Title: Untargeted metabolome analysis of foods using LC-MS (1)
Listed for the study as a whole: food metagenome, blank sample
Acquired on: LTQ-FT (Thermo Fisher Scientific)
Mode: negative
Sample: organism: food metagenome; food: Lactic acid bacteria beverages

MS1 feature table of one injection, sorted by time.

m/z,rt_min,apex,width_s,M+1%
969.527,42.20,3.6e3,14,-
400.174,42.24,1.7e4,14,16
904.453,42.24,1.3e4,17,37
778.847,42.24,7.5e3,14,77
690.487,42.24,4.6e3,19,-
1233.643,42.24,4.1e3,14,62
1118.557,42.29,1.4e4,13,128
1013.976,42.29,1.3e4,22,83
387.114,42.29,7.6e3,340,-
599.293,42.29,5.9e3,22,37
1095.554,42.34,7.5e3,13,110
225.061,42.38,1.4e4,46,-
1044.500,42.38,1.2e4,13,46
885.895,42.38,6.0e3,10,65
871.952,42.38,4.0e3,16,55
869.882,42.42,1.0e4,13,98
961.476,42.42,5.6e3,13,119
609.146,42.42,5.1e3,13,-
1429.595,42.42,5.0e3,10,-
938.474,42.42,4.9e3,16,94
1263.701,42.42,3.5e3,10,-
225.061,42.46,8.8e3,11,-
976.985,42.46,4.9e3,13,-
1106.537,42.51,1.8e4,16,55
552.765,42.51,7.2e3,16,-
690.524,42.51,5.2e3,24,-
613.805,42.51,4.6e3,16,-
789.167,42.51,3.6e3,16,-
1320.676,42.55,2.4e4,16,67
1112.590,42.55,1.3e4,14,61
1066.054,42.55,7.7e3,14,115
1158.596,42.55,7.3e3,14,60
1019.009,42.60,1.2e4,13,110
1043.050,42.60,8.6e3,16,120
996.006,42.60,6.6e3,13,109
690.498,42.60,5.9e3,22,-
613.779,42.60,5.9e3,22,-
552.403,42.60,3.7e3,22,-
812.451,42.64,1.4e4,16,39
1340.625,42.64,3.9e3,16,-
859.457,42.69,2.0e4,16,41
690.505,42.69,6.5e3,19,-
613.784,42.69,6.1e3,17,-
789.147,42.69,4.4e3,22,-
687.419,42.69,3.6e3,16,42
394.579,42.73,3.5e3,47,-
1138.600,42.87,1.2e4,25,63
901.449,42.87,6.9e3,14,21
837.935,42.87,6.1e3,12,84
860.939,42.87,4.1e3,14,115
764.324,42.92,5.7e3,14,76
924.914,42.97,1.6e4,17,101
895.957,42.97,3.8e3,17,114
1332.685,43.02,4.0e3,13,78
809.477,43.07,3.7e3,11,-
179.056,43.11,1.1e4,86,7
613.795,43.11,4.7e3,46,-
690.516,43.11,4.2e3,60,-
1381.015,43.11,3.6e3,19,-
899.439,43.15,2.5e4,16,103
926.466,43.15,2.2e4,13,106
1071.490,43.15,9.2e3,19,87
613.807,43.15,5.5e3,19,-
912.949,43.15,4.6e3,16,102
552.428,43.15,3.7e3,19,-
938.965,43.15,3.6e3,25,88
394.594,43.15,3.6e3,19,-
1212.591,43.19,1.8e4,13,62
1251.607,43.19,1.7e4,19,88
987.478,43.19,1.0e4,10,34
643.331,43.19,8.8e3,13,37
966.444,43.19,5.4e3,19,-
690.528,43.24,5.7e3,24,-
789.172,43.24,4.7e3,19,-
977.987,43.24,4.2e3,13,99
1076.527,43.28,7.4e3,16,52
996.497,43.33,3.8e3,16,123
762.349,43.38,2.6e4,31,33
814.931,43.38,9.2e3,11,83
787.426,43.42,7.3e3,47,-
843.888,43.47,1.7e4,15,91
311.135,43.47,1.2e4,29,15
690.493,43.47,6.9e3,23,-
473.187,43.47,5.9e3,29,27
372.130,43.47,4.6e3,23,-
1157.476,43.47,4.0e3,18,63
192.066,43.47,3.9e3,15,-
192.067,43.47,3.5e3,23,-
287.108,43.51,5.0e3,21,-
341.109,43.54,9.4e3,59,-
1197.653,43.54,5.7e3,12,73
1235.631,43.54,5.4e3,15,76
976.510,43.59,8.1e3,30,65
1170.631,43.59,7.8e3,12,62
704.345,43.59,6.9e3,15,42
552.399,43.59,4.3e3,29,-
1181.548,43.59,3.7e3,28,89
1205.054,43.63,9.7e3,36,-
894.421,43.63,7.1e3,15,37
613.773,43.63,6.6e3,26,-
